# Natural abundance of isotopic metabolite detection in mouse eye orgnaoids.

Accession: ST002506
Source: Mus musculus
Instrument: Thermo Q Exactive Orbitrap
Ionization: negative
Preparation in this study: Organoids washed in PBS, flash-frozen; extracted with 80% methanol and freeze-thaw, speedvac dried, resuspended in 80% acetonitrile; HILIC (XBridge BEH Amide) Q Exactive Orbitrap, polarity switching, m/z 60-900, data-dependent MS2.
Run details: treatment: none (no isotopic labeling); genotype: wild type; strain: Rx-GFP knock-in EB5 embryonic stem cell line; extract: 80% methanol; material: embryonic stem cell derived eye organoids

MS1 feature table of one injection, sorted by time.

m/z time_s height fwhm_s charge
745.052 530 6.4e5 55 1
376.097 530 5.2e5 39 -
305.040 530 3.3e5 19 -
124.007 530 3.3e5 14 -
141.004 530 2.7e5 16 -
225.061 530 2.2e5 27 -
128.038 530 1.8e5 8 -
202.041 530 1.6e5 18 -
305.584 530 1.5e5 26 -
171.263 530 9.1e4 11 -
209.004 532 8.9e5 42 -
140.997 532 3.5e5 21 -
131.084 532 3.4e5 8 -
211.059 532 3.3e5 24 -
458.099 532 3.1e5 47 -
773.003 532 2.4e5 58 -
114.058 532 1.6e5 18 -
149.993 532 1.4e5 16 -
278.014 532 1.3e5 11 -
304.459 532 1.1e5 19 -
74.025 535 4.5e5 18 -
130.051 535 2.6e5 18 -
538.019 535 2.3e5 56 -
89.034 535 2.1e5 16 -
82.003 535 2.1e5 18 -
199.059 535 2.0e5 16 -
222.929 535 1.6e5 93 -
365.032 535 1.4e5 66 -
141.042 535 1.2e5 10 -
99.046 535 1.1e5 32 -
279.066 535 1.1e5 26 -
141.008 536 6.0e5 24 -
701.027 536 3.5e5 50 1
272.098 536 3.4e5 31 -
182.075 536 3.2e5 27 -
241.093 536 1.3e5 13 -
89.048 538 3.8e5 18 -
443.072 538 1.5e5 34 -
179.048 540 4.6e5 14 -
95.015 540 3.0e5 29 -
178.993 540 2.2e5 23 -
179.308 540 2.0e5 26 -
179.122 540 1.9e5 18 -
826.024 540 1.6e5 48 -
689.085 540 1.6e5 23 -
294.119 541 1.0e6 18 1
359.120 541 9.1e5 24 -
310.150 541 6.8e5 31 -
238.093 541 5.5e5 35 -
846.038 541 3.6e5 34 -
82.003 541 2.9e5 19 -
304.999 541 2.1e5 58 -
757.050 541 1.5e5 18 -
764.535 541 1.2e5 23 -
87.046 541 1.2e5 32 -
171.087 541 1.0e5 35 -
198.976 543 8.2e5 52 -
442.068 543 8.2e5 26 -
606.075 543 6.0e5 19 -
141.028 543 4.6e5 84 -
173.054 543 3.1e5 56 -
130.051 543 3.1e5 26 -
116.068 543 2.6e5 8 -
92.929 543 1.6e5 8 -
178.802 543 1.6e5 21 -
140.927 543 1.2e5 40 -
666.057 543 1.2e5 11 -
815.020 543 1.1e5 13 -
222.933 543 1.1e5 11 -
645.018 543 1.1e5 10 -
444.985 544 9.2e5 63 -
663.048 544 8.9e5 55 1
360.065 544 8.5e5 34 -
880.055 544 6.0e5 61 -
418.040 544 3.4e5 55 -
827.057 544 2.9e5 10 -
141.031 544 2.0e5 31 -
775.064 544 2.0e5 8 -
783.031 544 1.9e5 58 -
753.083 544 1.7e5 18 -
387.829 544 1.1e5 18 -
589.071 544 1.1e5 21 -
131.045 544 8.3e4 32 -
526.987 546 8.8e5 63 -
403.084 546 8.4e5 32 -
278.062 546 8.3e5 34 -
282.975 546 4.5e5 50 -
690.998 546 4.2e5 19 -
305.039 546 3.8e5 48 -
197.062 546 3.5e5 18 -
374.014 546 3.5e5 16 -
446.982 546 3.3e5 58 -
200.972 546 3.1e5 32 -
183.027 546 2.2e5 27 -
852.091 546 2.2e5 27 -
502.049 546 2.1e5 60 -
610.991 546 2.1e5 53 -
223.371 546 1.5e5 39 -
692.996 546 1.4e5 52 -
328.107 546 1.4e5 23 -
387.232 546 1.2e5 52 -
624.967 546 1.2e5 34 -
243.048 546 1.1e5 31 -
498.055 546 8.2e4 11 -
304.466 546 8.1e4 26 -
85.030 548 8.1e5 34 -
153.017 548 7.7e5 35 -
524.071 548 7.7e5 27 1
688.082 548 6.2e5 24 -
770.087 548 5.9e5 18 -
70.340 548 5.4e5 19 -
221.067 548 4.9e5 32 -
125.024 548 4.5e5 37 -
343.062 548 3.0e5 29 -
178.991 548 2.1e5 29 -
607.079 548 2.0e5 14 -
620.026 548 1.9e5 35 -
235.020 548 1.5e5 13 -
107.035 548 1.4e5 29 -
222.062 548 1.4e5 19 -
363.985 548 1.2e5 37 -
116.106 548 1.2e5 48 -
139.051 548 1.1e5 23 -
141.029 549 4.9e5 13 -
364.979 549 4.2e5 55 -
141.003 549 3.6e5 19 -
83.014 549 2.5e5 27 -
540.102 549 2.5e5 47 -
704.113 549 1.7e5 32 -
304.882 549 1.6e5 60 -
671.076 549 1.6e5 24 -
281.249 549 1.2e5 64 -
141.049 549 8.2e4 21 -
141.034 551 4.2e5 31 -
102.028 551 3.6e5 35 -
223.029 551 2.9e5 111 -
97.030 551 1.2e5 10 -
222.098 551 1.0e5 14 -
281.982 551 9.0e4 18 -
245.043 552 7.8e5 13 -
140.997 552 4.5e5 10 -
756.548 552 3.0e5 35 -
191.056 552 1.2e5 19 -
198.150 552 1.0e5 55 -
130.070 552 8.1e4 18 -
609.997 552 8.0e4 14 -
400.112 554 3.1e5 14 -
674.042 554 1.3e5 29 -
404.086 554 1.2e5 27 -
130.061 556 8.0e5 63 -
223.009 556 4.1e5 148 -
265.083 556 1.9e5 11 -
304.877 556 1.6e5 55 -
256.236 556 9.9e4 32 -
281.108 557 9.3e5 18 -
117.260 557 1.1e5 55 -
251.097 557 1.1e5 15 -
692.002 557 1.0e5 16 -
135.051 557 9.0e4 16 -
98.026 557 8.9e4 34 -
88.563 557 8.5e4 45 -
575.998 557 7.7e4 18 -
150.087 557 7.1e4 8 -
785.023 559 2.3e5 13 -
390.034 559 1.8e5 26 -
223.108 559 1.5e5 87 -
120.067 559 1.0e5 27 -
107.046 559 8.3e4 16 -
79.563 559 6.7e4 10 -
140.999 561 4.4e5 16 -
300.076 561 2.4e5 19 -
120.057 561 8.1e4 23 -
221.104 561 7.7e4 11 -
109.041 561 6.3e4 13 -
116.068 562 1.8e5 23 -
89.034 562 1.5e5 42 -
853.055 562 1.2e5 24 -
123.048 562 8.1e4 16 -
756.046 564 6.0e5 52 -
797.548 564 4.9e5 31 -
799.052 564 3.7e5 63 -
420.047 564 2.6e5 60 -
809.528 564 1.6e5 37 -
584.053 564 1.4e5 34 -
891.532 564 1.3e5 19 -
165.075 564 9.5e4 27 -
121.016 564 9.2e4 19 -
775.001 564 8.7e4 15 -
92.929 564 8.5e4 10 -
97.027 564 8.2e4 42 -
118.030 564 7.7e4 13 -
94.926 564 7.0e4 19 -
127.996 565 9.8e5 114 -
879.554 565 5.0e5 42 -
838.553 565 4.9e5 40 -
850.031 565 4.3e5 32 -
124.002 565 3.0e5 61 -
636.046 565 1.8e5 56 -
846.540 565 1.7e5 14 -
727.523 565 1.7e5 18 -
76.258 565 1.7e5 71 -
116.037 565 1.0e5 74 -
142.022 567 3.1e5 10 -
130.082 567 3.0e5 52 -
145.014 567 2.2e5 11 -
744.019 567 2.1e5 11 -
185.076 567 2.0e5 42 -
550.987 567 1.8e5 13 -
386.993 567 1.8e5 24 -
445.988 567 1.5e5 14 -
527.991 567 1.4e5 31 -
136.052 567 1.3e5 26 -
150.056 567 1.3e5 16 -
130.243 567 1.2e5 21 -
634.015 567 1.1e5 24 -
419.041 567 1.1e5 13 -
812.053 567 1.1e5 13 -
897.503 567 9.6e4 24 -
785.524 567 8.5e4 14 -
141.194 569 6.7e5 14 -
180.088 569 6.0e5 13 -
99.007 569 5.1e5 47 -
141.036 569 4.5e5 35 -
166.996 569 3.6e5 11 -
214.072 569 2.9e5 13 -
645.019 569 1.9e5 29 -
331.002 569 8.4e4 10 -
248.999 570 3.5e5 11 -
223.997 570 3.1e5 26 -
284.019 570 2.5e5 26 -
413.005 570 1.1e5 10 -
227.202 570 7.7e4 16 -
550.686 570 6.9e4 14 -
76.032 570 6.0e4 13 -
717.048 572 9.4e5 63 -
61.227 572 6.6e5 52 -
70.340 572 6.1e5 34 -
821.008 572 5.3e5 34 -
387.000 572 3.7e5 101 -
79.452 572 3.7e5 53 -
70.339 572 3.5e5 34 -
809.027 572 3.5e5 31 -
305.009 572 3.2e5 72 -
223.011 572 3.1e5 100 -
469.002 572 2.5e5 31 -
686.022 572 2.5e5 43 2
211.082 572 2.5e5 24 -
277.054 572 2.4e5 8 -
79.451 572 2.1e5 55 -
550.996 572 2.0e5 11 -
472.038 572 1.7e5 85 -
305.167 572 1.6e5 63 -
296.075 572 1.6e5 16 -
96.759 572 1.5e5 105 -
141.107 572 1.0e5 24 -
378.078 572 9.6e4 8 -
88.564 572 9.5e4 40 -
209.999 572 9.3e4 14 -
304.461 572 8.7e4 14 -
768.027 573 5.1e5 32 -
727.023 573 3.3e5 40 -
764.040 573 2.2e5 39 -
891.031 573 1.6e5 21 -
658.002 573 1.4e5 21 -
232.026 573 1.1e5 24 -
322.000 573 1.0e5 18 -
175.118 573 9.6e4 13 -
739.003 575 6.0e5 35 -
388.004 575 3.4e5 26 -
306.001 575 3.1e5 21 -
141.039 575 1.9e5 37 -
366.022 575 1.6e5 27 -
222.932 575 1.3e5 21 -
552.011 575 1.1e5 14 -
814.024 575 1.1e5 10 -
268.103 575 9.7e4 15 -
288.076 575 8.8e4 15 -
776.011 575 7.2e4 11 -
410.988 577 2.9e5 27 -
839.054 577 2.8e5 32 -
204.011 577 1.1e5 19 -
122.008 577 1.1e5 19 -
305.584 577 1.0e5 16 -
223.370 577 9.9e4 16 -
387.829 577 8.9e4 13 -
140.971 578 8.5e5 19 -
498.055 578 8.1e5 29 -
580.060 578 6.5e5 27 1
140.840 578 5.8e5 16 -
130.051 578 3.5e5 13 -
82.003 578 2.6e5 24 -
805.033 578 2.2e5 6 -
826.072 578 1.9e5 26 -
718.051 578 1.9e5 77 -
141.994 578 1.6e5 26 -
308.031 578 1.4e5 72 -
662.064 580 6.2e5 27 -
518.027 580 5.1e5 26 -
744.068 580 4.3e5 27 -
600.032 580 4.2e5 27 -
197.007 580 4.0e5 10 -
115.004 580 3.9e5 11 -
469.064 580 2.9e5 64 -
155.033 580 2.3e5 64 -
768.527 580 2.3e5 16 2
212.054 580 1.9e5 27 -
591.026 580 1.7e5 53 -
300.992 580 1.4e5 10 -
417.055 580 1.4e5 16 -
196.073 580 1.3e5 18 -
145.965 580 1.2e5 15 -
61.340 580 9.9e4 32 -
203.150 580 9.5e4 23 -
141.194 583 4.7e5 13 -
118.045 583 3.0e5 19 -
744.559 583 1.5e5 18 -
63.962 583 1.4e5 19 -
499.058 583 1.2e5 27 -
253.050 583 8.3e4 10 -
261.052 585 8.0e5 16 -
354.022 585 5.1e5 29 -
436.025 585 4.1e5 29 -
200.043 585 4.1e5 16 -
826.565 585 2.3e5 23 -
682.038 585 2.2e5 32 -
867.569 585 1.9e5 27 -
335.053 585 1.3e5 24 -
785.564 586 2.1e5 27 -
221.004 588 8.3e5 14 -
73.030 588 5.7e5 142 -
118.046 588 5.5e5 13 -
268.055 588 2.0e5 13 -
123.048 588 1.3e5 16 -
156.067 588 9.4e4 16 -
199.022 590 3.7e5 13 -
303.007 590 3.4e5 13 -
272.018 590 3.4e5 26 -
557.094 590 3.0e5 18 -
199.980 590 2.8e5 24 -
118.017 590 2.7e5 24 -
495.062 590 2.4e5 11 -
200.132 590 2.1e5 21 -
139.001 590 1.7e5 15 -
385.011 590 1.6e5 8 -
160.062 590 1.6e5 39 -
138.056 590 1.2e5 13 -
144.046 590 1.0e5 14 -
872.058 590 8.1e4 10 -
252.046 591 8.2e5 29 -
200.046 591 6.8e5 19 -
231.068 591 2.9e5 21 -
311.083 591 2.8e5 18 -
259.104 591 2.6e5 13 -
340.016 591 2.4e5 21 -
790.054 591 2.1e5 23 -
413.059 591 1.9e5 14 -
868.070 591 1.9e5 29 -
186.052 591 1.8e5 13 -
834.119 591 1.6e5 21 -
467.014 591 1.3e5 11 -
549.015 591 1.3e5 8 -
118.058 591 1.2e5 16 -
223.005 591 1.1e5 21 -
857.089 593 4.4e5 23 -
259.077 593 4.3e5 18 -
141.036 593 3.8e5 64 -
259.080 593 3.7e5 18 -
393.087 593 3.6e5 16 -
165.078 593 3.6e5 163 -
475.090 593 3.4e5 18 -
233.074 593 3.4e5 19 -
386.042 593 2.0e5 19 -
331.056 593 2.0e5 18 -
259.204 593 2.0e5 18 -
640.081 593 2.0e5 21 -
521.074 593 2.0e5 21 -
577.065 593 1.8e5 19 -
200.086 593 1.6e5 10 -
64.774 593 1.5e5 16 -
268.041 593 1.5e5 19 -
67.788 593 1.5e5 21 -
803.107 593 1.4e5 13 -
757.047 593 1.4e5 47 -
439.072 593 1.4e5 13 -
767.089 593 1.3e5 13 -
118.065 593 1.3e5 18 -
294.176 593 1.2e5 16 -
178.007 594 6.4e5 19 -
564.138 594 5.9e5 13 1
646.143 594 5.8e5 13 -
482.134 594 5.7e5 11 1
187.034 594 4.3e5 21 -
708.050 594 3.3e5 26 1
639.098 594 2.2e5 18 -
140.033 594 1.3e5 11 -
165.075 594 1.0e5 19 -
833.117 596 7.7e5 18 -
180.067 596 7.2e5 6 -
140.839 596 5.0e5 8 -
275.065 596 5.0e5 21 -
